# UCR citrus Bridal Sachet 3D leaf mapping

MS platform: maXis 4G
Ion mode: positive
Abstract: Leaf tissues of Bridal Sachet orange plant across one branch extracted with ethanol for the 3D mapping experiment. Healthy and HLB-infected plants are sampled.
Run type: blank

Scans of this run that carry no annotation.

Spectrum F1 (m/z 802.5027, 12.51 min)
       m/e  Abundance
---------------------
  802.4991        100
  798.5467         11
  800.5540          5
  799.5570          4
  729.3961          4
  287.1477          4
  551.3113          4
  669.4203          4
  199.0948          3
  171.0641          3
  479.2408          3
  463.2542          2
  133.0845          2
  200.0956          2
  523.2793          2
  247.1096          2
  331.1742          2
  244.1300          2
  800.4633          2
  185.0772          2
  437.2249          2
  227.1301          2
  177.1198          2
  188.0639          2
  155.0585          2
  435.2206          2
  243.1211          2
  567.3057          2
  167.1104          2
  174.0549          2
  714.4448          2
  799.5163          2
  631.7947          1

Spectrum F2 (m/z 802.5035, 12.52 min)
       m/e  Abundance
---------------------
  802.5023        100
  798.5448         15
  435.2205          4
  799.5524          3
  729.4024          3
  306.1346          3
  669.4191          3
  215.0925          3
  463.2561          3
  375.1934          3
  391.1925          2
  800.5397          2
  243.1173          2
  800.6009          2
  184.0717          2
  188.0630          2
  551.3025          2
  155.0674          2
  262.1007          2
  347.1671          2
  184.8861          2
  782.5472          2
  493.3146          2
  303.1432          1
  523.2825          1
  781.5262          1
  148.0847          1
  287.1552          1
  773.4410          1
  271.1605          1
   90.0628          1
  348.7306          1
  799.6509          1
  800.4248          1

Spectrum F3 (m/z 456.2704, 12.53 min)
       m/e  Abundance
---------------------
  456.2705        100
   89.0572         14
  113.1299         11
  121.0612         11
  133.0865         10
  445.2755          9
  199.1226          8
  121.0103          8
  221.1452          8
  389.2155          7
  305.1575          7
  253.1314          6
  124.0847          6
  177.1118          6
  202.0784          6
  277.2174          6
  290.8335          6
  409.2751          6
  166.0863          5
  427.3026          5
  363.1872          5
  147.0852          5
  445.7792          5
  446.2744          5
  389.7171          4
  171.0105          4
  171.0648          4
  286.9830          4
  296.1089          4
  304.1972          4
  444.2455          4

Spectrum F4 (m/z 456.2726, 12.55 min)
       m/e  Abundance
---------------------
  445.2755        100
   89.0574         67
  165.0880         66
  389.2180         66
  283.1821         44
  260.1715         38
  177.1122         36
  144.0772         34
  285.8488         34
  453.7937         32
  388.3120         31
  200.0990         30
  199.0935         29
  389.7086         29
  190.9054         27
  277.2117         27
  321.2617         27
  179.0650         26
  210.1166         26
  252.8670         26
  288.9955         26
  293.0556         25
  339.1478         25
  437.2741         25
  137.0037         24
  173.0717         24
  254.1431         24
  263.1463         24
  453.3786         24
  135.0813         23
  223.1242         23
  326.2061         23
  383.2816         23
  407.1944         23

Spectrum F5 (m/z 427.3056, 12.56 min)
       m/e  Abundance
---------------------
  315.1826        100
   89.0558         49
  121.0629         33
  277.2259         33
  133.0797         19
  130.0082         18
  147.0825         17
  395.2351         16
  420.7847         16
  316.8889         15
  227.1326         15
  304.2328         15
  209.1218         14
  177.1089         13
  149.0452         12
  365.2194         12
  163.0013         12
  311.2903         11
  165.0858         11
  271.1498         11
  417.7614         11
   90.9725         10
  259.2255         10
  271.1807         10
  385.7423         10
  322.2550         10
  361.2310         10
  135.0755          9
  191.9063          7
  223.1486          7
  177.1299          6

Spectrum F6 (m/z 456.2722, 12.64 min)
       m/e  Abundance
---------------------
  456.2733        100
   89.0571         19
  389.2175         18
  116.0627         16
  304.7029         14
  188.1053         14
  437.3393         12
  210.1118         11
  454.2906         11
  451.2188         11
  445.2798         10
  133.0915         10
  248.1314          9
  290.1389          9
  390.7211          9
  149.0622          9
  168.9723          8
  232.1292          8
  260.1531          7
  215.1333          7
  331.1737          7
  366.1844          7
  389.7177          7
  407.2144          7
  314.1748          6
  344.7948          6
  430.9483          6
  155.0689          6
  192.1092          6
  257.1481          6
  446.2764          6
  453.3438          6

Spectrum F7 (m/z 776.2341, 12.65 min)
       m/e  Abundance
---------------------
  371.1035        100
  299.0623         74
  355.0729         62
  225.0437         43
  445.1204         42
  285.0120         42
  223.0641         36
  359.0299         33
  372.1023         28
  356.0729         22
  300.0660         19
  373.0965         19
  429.0896         18
  357.0680         17
  297.0857         15
  167.0542         14
  773.4452         14
  446.1238         13
  503.1101         13
  281.0527         13
  286.0097         13
  430.0929         11
  283.0332         11
  226.0467         10
  447.1207          9
  301.0632          9
  267.0032          9
  360.0301          8
  149.0446          8
  774.4474          7
  504.1118          7
  224.0640          6
  519.1427          6
  287.0070          6
  239.0957          5
  448.1203          5

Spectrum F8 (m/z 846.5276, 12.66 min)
       m/e  Abundance
---------------------
  846.5305        100
  842.5789         16
  808.0060          8
  713.4534          8
  843.5603          6
  435.2251          5
  419.2296          5
  199.0940          5
  218.0747          5
  773.4377          4
  844.5724          3
  844.4366          3
  596.3448          3
  243.1246          3
   89.0579          3
  843.1167          3
  825.5386          3
  133.0862          3
  299.0705          3
  206.1452          3
  611.3174          3
  433.2145          2
  186.1299          2
  233.1856          2
   90.9791          2
  149.0381          2
  843.6804          2
  288.1457          2
  213.1222          2
  331.1738          2
  391.2007          2
  175.1395          2
  175.9857          2
  216.0869          2
  287.1560          2
  315.2054          2

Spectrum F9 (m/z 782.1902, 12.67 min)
       m/e  Abundance
---------------------
  782.1892        100
  299.0635         46
  373.0994         36
  301.0611         36
  357.0701         32
  225.0442         32
  371.1030         32
  356.0722         26
  355.0708         26
  372.1042         26
  300.0638         25
  285.0124         25
  223.0632         24
  447.1203         19
  287.0094         19
  374.1013         19
  361.0276         17
  227.0423         16
  358.0702         16
  360.0302         16
  286.0111         15
  359.0316         15
  297.0844         12
  446.1219         12
  226.0433         12
  431.0908         11
  224.0644         10
  302.0620         10
  445.1216          9
  167.0530          9
  288.0094          8
  149.0432          7
  448.1192          7
  375.0942          7
  505.1064          6
  267.0043          6

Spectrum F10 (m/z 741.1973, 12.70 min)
       m/e  Abundance
---------------------
  299.0637        100
  503.1084         46
  429.0876         34
  359.0297         30
  300.0639         28
  225.0436         24
  167.0546         23
  239.0953         22
  149.0429         20
  504.1086         19
  415.0373         18
  355.0713         18
  505.1045         16
  285.0111         15
  430.0885         13
  301.0629         13
  360.0313         12
  344.9789         12
  356.0760         11
  281.0482         11
  283.0307         10
  266.9986          8
  416.0352          8
  431.0937          7
  361.0344          7
  226.0455          7
  417.0368          6
  506.1010          6
  240.0961          6
  295.1027          6
  221.0833          5
  168.0546          5
  357.0780          5
  241.0946          4
  343.0019          4
  326.9660          4

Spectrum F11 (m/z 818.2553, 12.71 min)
       m/e  Abundance
---------------------
  816.0486        100
  757.4775         93
  816.4688         85
  413.8550         82
  816.5630         65
  538.3561         64
  652.4027         64
   92.0540         58
  814.3917         56
  433.0314         55
  816.4085         53
  684.3890         51
  815.5582         51
  712.4203         49
  497.3870         47
  815.4199         47
  277.0750         45
  298.0860         44
  284.8187         42
  713.4459         42
  732.5035         42
  758.4683         42
  815.3228         42
  221.1322         40
  268.9881         40
  353.2202         40
  476.8858         40
  505.3441         40
  815.3813         40
  648.3760         38
  714.4602         38
  809.5073         38
  297.8004         36
  653.6922         36
  814.6290         36
  319.2099         35

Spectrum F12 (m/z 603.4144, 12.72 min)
       m/e  Abundance
---------------------
  603.4177        100
  601.5346         65
  277.2226         51
   89.0560         49
  133.0848         43
  177.1112         34
  121.0637         33
  600.3588         32
  233.1934         26
   85.1009         22
  537.3511         21
  209.1104         20
  221.1317         20
  515.3433         20
   87.0457         19
  148.0859         18
  198.0142         17
  278.2255         16
  491.3121         16
  253.1426         16
  214.9864         15
  273.2225         14
  543.8880         14
  215.1396         14
  264.2050         14
  566.2661         14
  601.4434         14
  491.2864         13
  538.3327         13
  560.3804         13
  601.3119         13
  147.0637         13
  467.0070         13
  599.3520         13
  211.1392         13
  229.0065         13

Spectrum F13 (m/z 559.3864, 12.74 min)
       m/e  Abundance
---------------------
  559.3893        100
  133.0825         73
  277.2156         57
  233.1906         45
  221.1349         37
  447.2519         30
  161.0762         19
  516.3652         19
  321.2408         18
  210.1151         16
   89.0563         15
  557.4394         14
  177.1142         14
  219.1125         14
  523.3481         14
  448.2431         13
  315.1734         13
  543.3359         12
   87.0411         12
  283.2950         12
  304.2651         12
  352.7878         12
  557.8516         12
  113.1290         12
  209.1187         11
  293.2013         11
  493.3181         11
  134.0928         11
  260.2110         11
   91.0556         10
  383.7443         10
  249.1437         10
  431.2267         10
  121.0641         10
  222.1401         10
  309.1929         10

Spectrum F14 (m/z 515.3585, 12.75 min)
       m/e  Abundance
---------------------
  133.0833        100
  403.2324         82
  515.3653         81
  277.2171         54
  508.8385         53
  165.0913         48
  177.1111         45
  404.2336         33
  233.1903         32
   89.0579         31
  121.0649         23
  472.3375         22
  232.1337         21
  452.7782         20
  183.9519         18
  449.2831         18
  471.3327         18
  346.7532         16
  234.1897         15
  117.0674         14
  392.2901         14
  243.1589         14
  101.0932         14
  345.2512         14
  221.1330         13
  322.2446         13
  484.2604         13
  361.2158         13
  391.1855         13
  259.2108         12
  276.1498         12
  321.2469         12
   87.0397         12
   93.0621         12
  149.0945         12
  150.0560         12

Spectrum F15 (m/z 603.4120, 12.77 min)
       m/e  Abundance
---------------------
  603.4209        100
  601.5328         71
  277.2162         45
   89.0558         42
  133.0837         40
  177.1133         36
  155.1775         22
  147.0810         21
  491.2859         20
  600.3346         19
  229.0028         19
  234.1948         17
  537.3302         15
  233.1822         15
  293.2220         13
  196.9821         12
  515.7029         12
  182.9917         12
  165.0849         11
  600.3735         11
  492.2863         10
  135.0771         10
  135.0897         10
  209.1194         10
  434.2646         10
  175.1272          9
  321.2502          9
  331.2926          9
  428.2406          9
  190.9087          9
  600.9308          9
  225.0447          8
  288.2590          8
  407.1905          8
  122.0708          8
  283.7358          8

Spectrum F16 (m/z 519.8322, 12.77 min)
       m/e  Abundance
---------------------
   89.0558        100
  133.0813         74
  503.3017         44
  233.1886         31
  265.1633         30
  121.0591         29
  226.0554         27
  452.7862         25
  149.0938         24
  511.8118         24
  165.0904         22
  517.3517         21
  277.2183         21
  453.2879         20
  455.2548         20
  322.2539         19
  177.1060         17
  511.2950         17
  298.1649         17
  455.7547         17
  232.1329         16
  444.2637         16
  500.3271         16
  436.2792         16
  508.8275         16
  282.1706         15
  517.3110         15
  517.3812         15
  119.0825         15
  243.1497         15
  348.2403         15
  376.7590         15
  400.7437         15
  321.2435         14
  370.2264         14
  463.2396         14

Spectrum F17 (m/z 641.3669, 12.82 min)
       m/e  Abundance
---------------------
  641.3710        100
  639.3725         18
  639.4355          3
  419.2182          2
  581.3773          2
  139.0712          2
  219.1140          2
  252.8773          2
  639.0745          2
  639.3198          2
  199.0952          2
  288.1411          2
  638.4325          2
  155.0231          2
  199.1777          2
  457.2203          2
  453.1173          2
   89.0600          1
  385.7407          1
  151.0127          1
  277.0821          1
  317.1169          1
  638.5476          1
  284.8233          1
  525.2142          1
  560.8305          1
  569.2776          1
  270.9973          1
  279.9808          1
  582.3814          1
  273.0990          1
  618.5507          1
  579.3282          1
  207.1760          1
  316.8306          1
  595.3665          1

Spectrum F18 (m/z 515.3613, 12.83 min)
       m/e  Abundance
---------------------
   89.0559        100
  515.3637         85
  133.0839         81
  403.2374         77
  121.0639         75
  177.1144         75
  277.2199         70
  315.1758         47
  471.3344         42
  509.3326         32
  166.0889         30
  191.1072         30
  452.7764         30
  360.2090         28
  233.1940         26
  207.1390         25
  404.2448         25
  187.1541         24
  301.7108         24
   90.9730         23
  339.7068         23
  496.4292         23
  122.0577         21
  216.0959         21
  196.1486         21
  132.0431         20
  273.1052         20
  221.1414         19
  500.8121         19
  223.1177         19
  345.7453         19
  147.0784         18
  195.1284         18
  513.2001         18
  168.9196         17
  500.3442         17

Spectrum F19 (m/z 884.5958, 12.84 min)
       m/e  Abundance
---------------------
  884.5971        100
  713.4415         33
  714.4503         12
  233.1924         11
  133.0824         11
  867.5624          9
   89.0561          7
  177.1121          6
  715.4457          5
  868.5831          5
  581.3820          5
  165.0890          4
  278.2279          4
  284.8111          4
  277.2458          4
  234.1940          3
  219.1246          3
  235.1288          3
  178.1141          3
  148.0821          3
  199.0893          3
   87.0416          3
  277.2169          3
  121.0642          2
  882.5854          2
  163.1147          2
  107.0730          2
  479.2213          2
  287.1537          2
  259.2103          2
   88.0491          2
  123.0752          2
  260.2402          2
  159.1201          2
  757.5109          2
  178.1360          2

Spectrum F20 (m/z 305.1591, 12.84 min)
       m/e  Abundance
---------------------
  305.1607        100
  303.1434          9
  212.2405          4
  180.9146          4
   91.0409          3
  208.9764          3
  262.7906          2
  211.8979          2
  223.1534          2
  155.0094          1

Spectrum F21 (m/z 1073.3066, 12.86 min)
       m/e  Abundance
---------------------
  355.0713        100
  371.1030         91
  445.1216         85
  299.0647         81
  359.0315         53
  285.0107         52
  446.1212         45
  356.0747         42
  429.0882         33
  357.0697         32
  225.0439         31
  223.0614         27
  266.9985         25
  300.0634         24
  372.1057         22
  373.0987         21
  430.0891         18
  360.0282         17
  447.1194         16
  374.0956         14
  503.1147         14
  167.0536         13
  281.0525         12
   91.0573         11
  239.0952         10
  283.0342         10
  504.1122         10
  301.0620         10
  297.0858         10
  297.0964         10
  226.0505         10
  303.0215          9
  287.0127          9
  415.0380          8
  149.0448          8
  341.0201          8

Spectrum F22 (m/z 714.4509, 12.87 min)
       m/e  Abundance
---------------------
  714.4505        100
  711.5013          3
  710.4965          2
  287.1486          2
  641.3432          2
  331.1686          1
  199.0943          1

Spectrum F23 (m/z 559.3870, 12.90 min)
       m/e  Abundance
---------------------
  559.3889        100
  233.1891         82
  133.0862         78
  277.2157         78
   89.0579         73
  552.8716         65
  321.2460         50
  447.2650         47
  493.3102         43
  327.2001         41
  121.0625         34
  147.0757         30
  177.1159         30
   87.0419         29
  209.1136         29
  165.0885         27
  515.3761         27
  556.3156         24
  373.2177         23
  359.2381         21
  557.3148         20
  129.9853         19
  234.2067         19
  117.0424         18
  145.1020         18
  361.7733         18
  448.2657         18
  385.2229         18
  471.3434         18
  151.0782         17
  302.2333         17
  329.0252         17
  278.2167         16
  315.1837         16
  408.2072         16
  427.3171         16

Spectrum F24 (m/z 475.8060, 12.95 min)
       m/e  Abundance
---------------------
   89.0564        100
  459.2836         94
  209.1157         45
  166.0919         39
  165.0862         37
  113.1268         36
  188.1034         35
  133.0867         35
  475.8017         35
  177.1110         34
  277.2101         30
  411.2309         30
  465.7731         28
  232.1259         24
  409.2619         24
  408.7450         23
  467.2958         22
  363.1818         20
  233.1859         20
  171.0147         19
   87.0411         19
  121.0606         18
  411.7322         18
  473.3325         18
  457.3905         17
  155.0220         17
  439.2451         16
  221.1352         15
  276.1549         15
  376.2000         15
  460.2922         15
  464.8064         15
  467.7187         15
  190.0745         14
  194.0350         14
  191.0892         14

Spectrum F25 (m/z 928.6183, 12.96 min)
       m/e  Abundance
---------------------
  928.6209        100
  757.4722         39
  758.4738         19
   89.0568         15
  133.0845         13
  911.5849         11
  277.2157          9
  233.1907          7
  177.1092          7
  713.4214          6
  625.4036          6
  121.0632          5
  225.0465          5
  269.2460          5
  757.3311          4
  299.0681          4
  165.0883          4
  669.4072          4
  625.3698          4
  147.0737          4
  925.1313          4
  149.0891          4
  200.1016          4
  611.1069          4
  255.1625          3
  611.3234          3
  615.5809          3
  784.6138          3
  913.6041          3
  267.9942          3
  711.4291          3
  761.4867          3
  150.0658          3
  374.1196          3
  175.0927          3
  397.2261          3

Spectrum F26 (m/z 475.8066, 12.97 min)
       m/e  Abundance
---------------------
  133.0843        100
  459.2785         74
  411.2322         59
   89.0568         53
  166.0906         48
  473.3333         37
  475.8106         35
  165.0937         34
  391.3117         29
  177.1149         27
  465.3144         25
  121.0656         22
  239.1597         21
  467.7854         20
  138.9028         20
  134.0851         20
  233.1803         20
  221.1441         19
  277.2116         18
  467.3047         18
  147.0755         18
  283.1735         18
  360.2152         17
  188.0979         16
  232.1115         16
  377.1939         16
  405.2678         16
  155.0954         15
  341.1920         15
  174.0114         15
  347.1723         15

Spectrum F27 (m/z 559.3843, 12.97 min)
       m/e  Abundance
---------------------
  133.0820        100
  177.1111         74
  233.1838         68
  447.2515         66
  277.2077         53
  165.0900         50
   87.0382         48
   89.0563         48
  545.3836         42
  321.2424         39
  515.3794         34
  209.1181         32
  175.0938         30
  221.1360         29
  552.8765         28
  369.7480         27
  403.2263         26
  557.5385         26
  557.3334         24
  243.1546         23
  277.2365         22
  554.3731         22
  495.2468         21
  555.3165         21
   99.1050         20
  556.3939         20
  230.2360         19
  239.0925         19
  488.2903         19
  135.1117         18
  409.2899         18
  231.1714         18
  553.3490         18
  362.7250         17
  265.1563         16
  327.2098         16

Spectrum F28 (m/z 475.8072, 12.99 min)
       m/e  Abundance
---------------------
  459.2875        100
  177.1084         99
  133.0822         81
  137.0055         66
  460.2998         52
  408.7474         50
  233.1883         45
  473.3440         41
  277.2144         40
  321.2361         40
  221.1442         37
  170.9788         34
  171.0096         34
  223.1125         34
  391.3101         34
  475.8071         34
  155.0186         33
  209.1143         33
  411.7280         32
  375.1934         31
  467.7929         31
  363.1780         30
  239.1173         27
  419.2525         27
  102.0670         26
   93.0678         25
  188.1033         25
  370.2087         25
  403.2260         24
  467.2912         24
  155.1066         24
  465.3130         24

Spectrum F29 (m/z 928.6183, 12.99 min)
       m/e  Abundance
---------------------
  928.6218        100
  757.4687         67
  758.4773         34
  233.1939         20
  234.1926         12
  912.5970         11
  133.0845         10
  924.0062          8
  759.4757          7
  911.5716          7
  165.0922          7
  669.4157          7
  149.0935          7
  209.1114          6
  277.2086          6
  625.3914          6
  685.3787          5
  247.9351          5
  355.0672          5
  173.0904          4
  645.8167          4
  593.4243          4
  774.7587          4
  926.6114          4
  221.1254          4
  356.0500          4
  365.2716          4
  761.4531          4
  316.8135          4
  415.0226          4
  674.8814          4
  121.0626          4
  278.2411          4
  391.1767          4
  925.2496          4
  211.1338          3

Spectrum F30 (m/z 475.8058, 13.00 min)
       m/e  Abundance
---------------------
  459.2872        100
  171.0140         99
  133.0829         96
   89.0530         78
  467.2949         73
  473.3368         64
  408.7534         57
  411.7304         56
  177.1109         55
  277.2201         55
  166.0927         54
  467.7936         54
  475.8082         53
  407.2047         52
  221.1391         50
  276.1525         50
  411.2244         45
  233.1888         45
  465.3159         43
  243.1506         38
  331.1718         37
  474.2952         37
  113.1314         35
  411.7088         35
  363.1763         32
  326.2009         29
  468.2896         28
  211.1177         26
  326.2225         26
  412.2382         24
  226.1205         23
  240.1160         23
  326.7095         23
  314.1735         23
  323.7467         23
  150.0736         22
